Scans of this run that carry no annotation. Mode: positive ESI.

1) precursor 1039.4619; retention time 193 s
- LARGE (over 15%): 227.988, 229.986, 243.098, 268.115, 308.150, 326.161, 409.202, 439.253, 464.115, 466.113, 467.112, 498.100, 500.098, 1023.387
- SMALL (up to 15%): 120.055, 142.061, 309.155, 499.097

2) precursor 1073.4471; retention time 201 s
- LARGE (over 15%): 215.101, 227.986, 229.984, 243.098, 308.149, 326.160, 439.248, 440.251, 498.099, 499.100, 500.097, 501.103
- SMALL (up to 15%): 142.062, 230.985, 282.134, 309.152, 327.162, 373.073

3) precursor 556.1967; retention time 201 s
- LARGE (over 15%): 227.986, 229.983, 378.162, 386.034, 388.029, 554.180, 554.676, 556.195
- SMALL (up to 15%): 295.124, 308.151, 369.151, 369.658, 534.172, 534.681, 545.238, 547.188, 547.687, 553.181

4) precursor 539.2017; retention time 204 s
- LARGE (over 15%): 227.986, 229.984, 352.045, 354.043, 539.202
- SMALL (up to 15%): 273.111, 304.132, 316.149, 338.162, 352.161, 361.168, 507.219, 516.189, 517.190, 529.195, 529.695, 530.198, 530.698

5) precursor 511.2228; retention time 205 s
- LARGE (over 15%): 114.065, 136.088, 142.062, 153.116, 181.114, 209.109, 227.986, 229.983, 254.135, 294.206, 298.167, 308.148, 326.160, 354.728, 359.721, 368.724, 434.272, 439.249

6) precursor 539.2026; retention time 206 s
- LARGE (over 15%): 227.985, 229.984, 352.046, 354.042, 361.166, 530.195, 539.202
- SMALL (up to 15%): 273.110, 282.116, 295.125, 304.131, 316.148, 337.110, 338.163, 352.164, 507.179, 507.220, 517.186

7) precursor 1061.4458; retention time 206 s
- LARGE (over 15%): 1059.449, 1061.444
- SMALL (up to 15%): 226.934, 500.095, 501.104, 644.012, 999.394, 1015.425, 1017.409, 1018.417

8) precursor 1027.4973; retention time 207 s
- LARGE (over 15%): 215.103, 243.097, 308.149, 326.161, 327.164, 439.248, 440.251, 454.147, 455.152, 456.149, 868.401, 1009.487, 1010.491
- SMALL (up to 15%): 186.029, 309.151, 329.113, 767.362, 1011.480

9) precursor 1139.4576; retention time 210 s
- LARGE (over 15%): 1065.365, 1067.367, 1137.457, 1139.456
- SMALL (up to 15%): 556.194, 1035.365, 1051.386, 1052.392, 1053.390, 1055.372, 1066.376, 1068.360, 1073.380, 1079.399, 1093.431, 1095.435, 1096.421, 1097.422

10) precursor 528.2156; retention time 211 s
- LARGE (over 15%): 114.065, 120.056, 142.063, 170.076, 185.071, 215.101, 226.139, 227.986, 229.984, 243.097, 254.136, 298.164, 308.149, 326.160, 328.191, 376.713, 377.214, 385.718

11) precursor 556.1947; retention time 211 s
- LARGE (over 15%): 227.986, 229.983, 386.031, 388.029, 534.181, 545.237, 547.189, 556.194
- SMALL (up to 15%): 273.110, 304.133, 333.143, 355.157, 378.160, 507.221, 524.177, 533.182, 546.192, 546.692

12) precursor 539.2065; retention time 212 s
- LARGE (over 15%): 114.065, 120.055, 142.063, 170.076, 185.073, 215.101, 226.139, 227.985, 229.983, 298.164, 308.150, 326.163, 328.190, 376.712, 377.215, 385.720, 468.258, 512.284

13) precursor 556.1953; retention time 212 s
- LARGE (over 15%): 227.985, 229.984, 378.161, 386.032, 388.030, 533.184, 545.234, 547.191, 556.195
- SMALL (up to 15%): 355.155, 496.654, 507.218, 525.176, 525.680, 534.679, 546.189, 546.695, 547.686

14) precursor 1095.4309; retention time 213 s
- LARGE (over 15%): 1093.430, 1095.430
- SMALL (up to 15%): 556.193, 1049.402, 1051.403

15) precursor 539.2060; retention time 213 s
- LARGE (over 15%): 114.066, 142.063, 170.075, 185.071, 215.101, 226.139, 227.986, 229.984, 298.163, 308.149, 326.161, 328.191, 376.714, 377.212, 385.720, 468.254, 512.286, 539.206

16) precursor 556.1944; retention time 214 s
- LARGE (over 15%): 227.986, 229.984, 378.163, 386.030, 388.032, 507.218, 534.180, 545.235, 546.188, 547.192, 556.194
- SMALL (up to 15%): 355.159, 369.160, 524.177, 525.170, 533.179, 533.675, 534.681

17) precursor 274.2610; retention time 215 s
- LARGE (over 15%): 274.261
- SMALL (up to 15%): 70.034, 84.930, 88.045, 102.062, 158.907, 174.879, 194.926, 212.216, 230.232, 231.234, 233.910, 252.931, 256.249

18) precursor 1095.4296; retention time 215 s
- LARGE (over 15%): 1093.431, 1095.427
- SMALL (up to 15%): 226.933, 644.016, 894.273, 1049.390, 1050.443, 1051.388, 1078.430

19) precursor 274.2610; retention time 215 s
- LARGE (over 15%): 256.249, 274.261
- SMALL (up to 15%): 70.035, 84.930, 88.046, 102.062, 114.893, 137.034, 140.896, 156.869, 158.910, 198.902, 230.228, 231.239, 257.250

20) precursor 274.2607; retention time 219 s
- LARGE (over 15%): 274.260
- SMALL (up to 15%): 84.929, 88.047, 102.064, 106.059, 130.976, 132.903, 140.894, 152.871, 158.905, 176.937, 186.905, 230.940, 256.248

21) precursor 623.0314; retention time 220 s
- LARGE (over 15%): 393.964, 475.990, 477.985, 540.004, 558.014, 623.031
- SMALL (up to 15%): 125.966, 289.930, 331.944, 333.939, 351.950, 353.946, 395.961, 413.970, 415.965, 455.983, 457.979, 541.007

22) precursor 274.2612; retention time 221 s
- LARGE (over 15%): 274.261
- SMALL (up to 15%): 84.930, 88.046, 96.969, 97.967, 98.950, 99.959, 102.064, 106.058, 148.001, 176.913, 214.899, 228.939, 230.233, 254.234, 256.248, 257.252

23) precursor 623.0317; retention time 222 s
- LARGE (over 15%): 393.963, 455.984, 475.990, 477.985, 540.004, 558.014, 623.032
- SMALL (up to 15%): 269.924, 287.936, 289.931, 291.926, 331.944, 351.951, 353.948, 413.972, 415.966, 457.977, 541.005

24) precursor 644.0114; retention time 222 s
- LARGE (over 15%): 140.084, 168.081, 602.748, 603.254, 603.750, 604.249, 644.011
- SMALL (up to 15%): 70.032, 397.715, 436.237, 461.259, 475.250, 475.750, 510.195, 510.699, 511.196, 588.748, 589.748

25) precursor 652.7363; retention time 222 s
- LARGE (over 15%): 527.184, 527.683, 528.182, 528.683, 559.185, 559.682, 560.181, 560.680, 620.737, 621.234, 622.749, 652.737
- SMALL (up to 15%): 518.172, 529.188, 550.175, 620.239, 623.249, 623.740

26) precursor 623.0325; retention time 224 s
- LARGE (over 15%): 393.963, 475.988, 477.985, 540.004, 558.015, 623.032
- SMALL (up to 15%): 140.084, 289.932, 331.944, 351.949, 353.948, 395.960, 413.969, 415.966, 455.982, 457.979, 478.985, 541.007

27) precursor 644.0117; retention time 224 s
- LARGE (over 15%): 140.083, 168.080, 602.748, 603.248, 603.750, 604.248, 644.012
- SMALL (up to 15%): 169.087, 208.077, 227.985, 461.753, 475.247, 475.746, 510.193, 511.189, 511.701, 589.248, 589.748

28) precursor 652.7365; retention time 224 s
- LARGE (over 15%): 527.181, 527.681, 528.181, 528.683, 529.185, 559.179, 560.179, 560.680, 620.740, 622.742, 652.734
- SMALL (up to 15%): 229.981, 529.684, 559.680, 561.177, 619.729, 621.241, 623.748

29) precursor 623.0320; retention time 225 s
- LARGE (over 15%): 393.962, 455.982, 475.990, 477.986, 540.004, 558.015, 623.032
- SMALL (up to 15%): 289.930, 290.917, 331.943, 351.953, 353.947, 373.955, 413.970, 415.966, 457.977, 478.981, 541.006

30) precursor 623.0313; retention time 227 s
- LARGE (over 15%): 393.964, 455.982, 475.990, 477.985, 540.004, 558.016, 623.032
- SMALL (up to 15%): 269.925, 289.931, 331.944, 333.940, 351.950, 353.946, 395.962, 413.972, 415.965, 457.978, 541.005

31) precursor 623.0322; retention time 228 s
- LARGE (over 15%): 393.964, 455.983, 475.989, 477.986, 540.004, 558.015, 623.032
- SMALL (up to 15%): 269.924, 289.932, 290.916, 331.944, 351.949, 353.945, 413.970, 415.966, 457.976, 478.984, 541.006

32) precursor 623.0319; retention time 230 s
- LARGE (over 15%): 393.963, 455.983, 475.989, 477.985, 540.003, 558.016, 623.032
- SMALL (up to 15%): 125.967, 269.924, 289.931, 331.943, 351.952, 353.948, 413.970, 415.965, 457.978, 541.006, 559.019

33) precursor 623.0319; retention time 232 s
- LARGE (over 15%): 393.963, 455.982, 475.990, 477.985, 540.003, 558.015, 623.032
- SMALL (up to 15%): 289.930, 290.915, 331.943, 333.939, 351.952, 373.958, 395.960, 413.971, 415.966, 457.976, 541.006

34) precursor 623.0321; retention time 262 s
- LARGE (over 15%): 393.965, 455.982, 475.990, 477.985, 540.004, 558.015, 623.032
- SMALL (up to 15%): 289.931, 331.944, 351.951, 353.947, 395.958, 413.971, 415.966, 457.982, 541.008

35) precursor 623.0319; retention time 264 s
- LARGE (over 15%): 393.963, 455.982, 475.989, 477.985, 540.004, 558.015, 623.031
- SMALL (up to 15%): 269.923, 289.931, 290.917, 331.944, 333.940, 351.952, 413.971, 415.966, 457.980, 478.985, 541.008

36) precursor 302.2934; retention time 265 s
- LARGE (over 15%): 302.294
- SMALL (up to 15%): 70.033, 88.047, 102.063, 106.060, 130.979, 160.100, 187.129, 218.897, 225.147, 260.903, 284.282, 285.288

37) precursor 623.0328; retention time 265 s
- LARGE (over 15%): 393.963, 455.982, 475.990, 477.985, 540.004, 558.015, 623.032
- SMALL (up to 15%): 289.932, 331.944, 351.950, 353.946, 413.971, 415.966, 457.978, 478.982, 541.005

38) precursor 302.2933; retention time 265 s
- LARGE (over 15%): 302.294
- SMALL (up to 15%): 88.047, 102.062, 106.059, 130.978, 157.076, 188.900, 198.896, 240.248, 252.928, 259.266, 284.282, 285.287

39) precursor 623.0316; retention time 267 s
- LARGE (over 15%): 393.964, 455.984, 475.989, 477.986, 540.004, 558.016, 623.032
- SMALL (up to 15%): 269.924, 289.929, 331.944, 351.949, 391.968, 413.972, 415.965, 457.979, 478.986, 541.006

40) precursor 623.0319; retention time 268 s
- LARGE (over 15%): 393.963, 455.983, 475.989, 477.986, 540.004, 558.015, 623.032
- SMALL (up to 15%): 331.943, 351.950, 353.944, 373.957, 413.970, 415.965, 457.979, 478.985, 541.007

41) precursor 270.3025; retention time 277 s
- LARGE (over 15%): 186.203, 270.302
- SMALL (up to 15%): 174.884, 184.189, 186.170, 187.207, 207.017

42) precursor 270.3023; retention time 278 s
- LARGE (over 15%): 186.203, 270.302
- SMALL (up to 15%): 84.927, 85.072, 102.100, 130.977, 135.985, 148.990, 158.906, 184.185, 187.205, 188.210, 226.237, 226.906, 254.232

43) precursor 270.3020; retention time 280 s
- LARGE (over 15%): 186.202, 270.302
- SMALL (up to 15%): 102.100, 114.100, 184.187, 187.205, 188.900, 224.919, 226.238

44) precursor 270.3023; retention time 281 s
- LARGE (over 15%): 186.203, 270.303
- SMALL (up to 15%): 102.099, 103.105, 117.970, 130.976, 132.905, 144.902, 148.990, 158.903, 176.917, 178.917, 184.186, 185.189, 187.208

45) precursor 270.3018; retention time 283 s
- LARGE (over 15%): 186.203, 270.301
- SMALL (up to 15%): 83.057, 85.035, 95.058, 97.965, 119.060, 122.039, 174.879, 184.185, 187.207, 188.897, 268.249

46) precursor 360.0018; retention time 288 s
- LARGE (over 15%): 148.900, 188.902, 289.914, 305.171, 312.111, 341.169, 357.202, 358.191

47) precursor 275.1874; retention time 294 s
- LARGE (over 15%): 91.025, 93.041, 95.058, 105.042, 117.044, 119.060, 121.039, 129.045, 131.061, 133.078, 135.057, 145.078, 149.038, 151.052, 159.095, 173.112, 177.070, 215.161

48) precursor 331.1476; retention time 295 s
- LARGE (over 15%): 136.968, 154.980, 172.992, 191.004, 259.122, 313.137, 331.148
- SMALL (up to 15%): 131.059, 137.972, 162.986, 180.997, 199.009, 205.035, 241.109, 275.115, 277.135, 282.966, 314.139

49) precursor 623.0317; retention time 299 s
- LARGE (over 15%): 393.963, 455.983, 475.990, 477.985, 540.004, 558.015, 623.032
- SMALL (up to 15%): 289.931, 331.945, 351.953, 413.972, 415.968, 457.980, 478.985, 541.007

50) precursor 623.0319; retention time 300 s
- LARGE (over 15%): 393.963, 455.982, 475.991, 477.985, 540.004, 558.014, 623.031
- SMALL (up to 15%): 289.932, 291.927, 331.944, 351.951, 353.950, 373.955, 413.970, 415.967, 457.977, 478.982, 541.008

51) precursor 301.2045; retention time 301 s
- LARGE (over 15%): 91.026, 93.041, 105.043, 107.058, 117.044, 119.060, 121.076, 129.045, 131.062, 133.078, 143.063, 145.078, 147.095, 157.080, 159.094, 171.096, 173.113, 301.204

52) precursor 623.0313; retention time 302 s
- LARGE (over 15%): 475.990, 477.984, 540.003, 558.016, 623.031
- SMALL (up to 15%): 289.932, 331.943, 351.951, 353.948, 373.955, 393.963, 413.969, 415.965, 455.982, 457.980, 478.984, 541.006

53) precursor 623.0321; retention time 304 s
- LARGE (over 15%): 393.963, 475.989, 477.985, 540.004, 558.016, 623.031
- SMALL (up to 15%): 289.931, 331.944, 351.951, 353.946, 413.971, 415.966, 455.982, 457.977, 478.981, 541.007

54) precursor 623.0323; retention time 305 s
- LARGE (over 15%): 393.964, 455.982, 475.989, 477.985, 540.004, 558.015, 623.032
- SMALL (up to 15%): 287.936, 289.931, 291.927, 331.944, 351.951, 353.946, 373.954, 413.970, 415.965, 457.977, 541.007

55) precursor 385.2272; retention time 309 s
- LARGE (over 15%): 385.230
- SMALL (up to 15%): 91.025, 135.092, 188.902, 204.977, 206.912, 214.909, 231.086, 323.188, 336.184, 365.172

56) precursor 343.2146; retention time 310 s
- LARGE (over 15%): 105.042, 119.061, 131.062, 143.061, 145.080, 157.083, 161.111, 174.072, 176.122, 183.098, 187.091, 192.083, 284.226, 299.249, 303.221, 326.237, 341.171, 343.216

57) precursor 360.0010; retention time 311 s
- LARGE (over 15%): 341.170, 342.172
- SMALL (up to 15%): 71.918, 105.043, 107.058, 147.098, 149.078, 157.082, 181.043, 183.017, 201.028, 203.038, 209.030, 223.051, 229.041, 241.060, 247.046, 271.158

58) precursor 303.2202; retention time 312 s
- LARGE (over 15%): 81.039, 91.025, 93.041, 95.057, 105.043, 117.044, 119.059, 121.075, 129.045, 131.061, 133.077, 141.047, 145.079, 147.093, 159.095, 169.081, 173.112, 187.092

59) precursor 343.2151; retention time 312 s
- LARGE (over 15%): 91.024, 119.060, 129.044, 131.063, 135.058, 143.062, 147.093, 159.091, 160.089, 162.071, 169.080, 174.073, 175.129, 192.082, 303.219, 326.238, 327.229, 341.194

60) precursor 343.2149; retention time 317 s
- LARGE (over 15%): 84.931, 119.057, 120.057, 133.073, 145.078, 146.073, 162.070, 164.083, 192.082, 254.069, 284.225, 285.223, 298.244, 325.198, 326.238, 327.242, 341.171, 343.216

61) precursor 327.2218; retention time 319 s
- LARGE (over 15%): 91.025, 105.043, 119.060, 129.045, 131.062, 133.078, 135.092, 143.063, 145.078, 147.093, 157.080, 159.095, 161.110, 171.097, 173.111, 185.112, 213.146, 327.221

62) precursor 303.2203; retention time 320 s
- LARGE (over 15%): 79.024, 81.039, 91.025, 93.041, 95.057, 105.043, 117.044, 119.060, 129.045, 131.061, 133.077, 143.063, 145.078, 147.094, 157.079, 159.095, 173.113, 303.221

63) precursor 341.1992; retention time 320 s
- LARGE (over 15%): 131.063, 341.197
- SMALL (up to 15%): 81.039, 105.043, 119.060, 122.985, 129.045, 133.079, 137.003, 143.063, 145.079, 165.002, 183.014, 183.101, 205.035, 253.067, 325.205, 339.183

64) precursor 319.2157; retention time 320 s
- LARGE (over 15%): 91.025, 93.041, 105.042, 117.044, 119.058, 128.036, 129.045, 131.061, 141.047, 143.062, 145.078, 151.089, 157.080, 159.095, 161.074, 169.080, 185.112, 217.141

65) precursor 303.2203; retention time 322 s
- LARGE (over 15%): 79.024, 81.039, 91.025, 93.041, 95.058, 105.042, 107.058, 117.044, 119.060, 129.045, 131.061, 133.077, 143.062, 145.078, 157.079, 159.095, 183.097, 303.219

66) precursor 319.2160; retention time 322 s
- LARGE (over 15%): 81.039, 91.026, 93.041, 105.043, 117.044, 119.060, 121.039, 129.045, 131.061, 133.076, 143.062, 145.077, 151.089, 157.079, 159.095, 169.081, 173.112, 217.141

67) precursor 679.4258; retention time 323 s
- LARGE (over 15%): 341.168, 342.170, 357.165, 358.168, 359.181, 360.187, 363.184, 375.178, 376.183, 377.191, 393.186
- SMALL (up to 15%): 255.075, 321.131, 343.215, 361.182, 365.172, 365.201, 677.421

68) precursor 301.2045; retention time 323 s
- LARGE (over 15%): 79.024, 91.025, 105.043, 117.044, 119.059, 129.046, 131.062, 133.077, 143.061, 145.078, 147.095, 155.064, 157.080, 159.094, 169.081, 173.112, 185.113, 301.205

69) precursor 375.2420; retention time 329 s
- LARGE (over 15%): 305.130, 331.290, 375.244
- SMALL (up to 15%): 93.040, 119.059, 135.059, 137.110, 163.126, 175.126, 179.124, 275.223, 287.120, 288.124, 319.182, 334.228, 337.198, 359.284, 360.287

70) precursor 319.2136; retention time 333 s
- LARGE (over 15%): 91.025, 93.043, 95.057, 105.043, 107.059, 131.064, 133.077, 145.079, 157.079, 319.214
- SMALL (up to 15%): 119.060, 121.075, 147.058, 147.091, 159.096, 171.100, 177.069, 187.093

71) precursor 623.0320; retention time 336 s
- LARGE (over 15%): 393.964, 475.990, 477.985, 540.004, 558.015, 623.033
- SMALL (up to 15%): 289.933, 331.943, 351.951, 353.947, 413.971, 415.967, 455.983, 457.979, 478.988, 541.007

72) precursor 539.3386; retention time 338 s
- LARGE (over 15%): 289.135, 307.147, 308.150
- SMALL (up to 15%): 290.139, 325.158

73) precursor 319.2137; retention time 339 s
- LARGE (over 15%): 91.025, 105.041, 119.060, 131.062, 133.077, 145.077, 161.074, 319.214
- SMALL (up to 15%): 81.041, 93.043, 117.044, 129.045, 147.092, 159.094, 161.109, 171.100, 173.078, 273.159

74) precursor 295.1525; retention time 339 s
- LARGE (over 15%): 79.024, 81.039, 93.041, 95.057, 107.059, 109.074, 125.035, 137.036, 183.117, 295.152
- SMALL (up to 15%): 67.023, 83.058, 97.074, 121.077, 133.077, 135.094, 169.138, 293.127

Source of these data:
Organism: Cyanobacteria
MS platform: maXis
Method: C18 reversed phase, ESI, maXis Q-TOF
Study: Cyanobacteria extracts and fractions - LC-MSMS
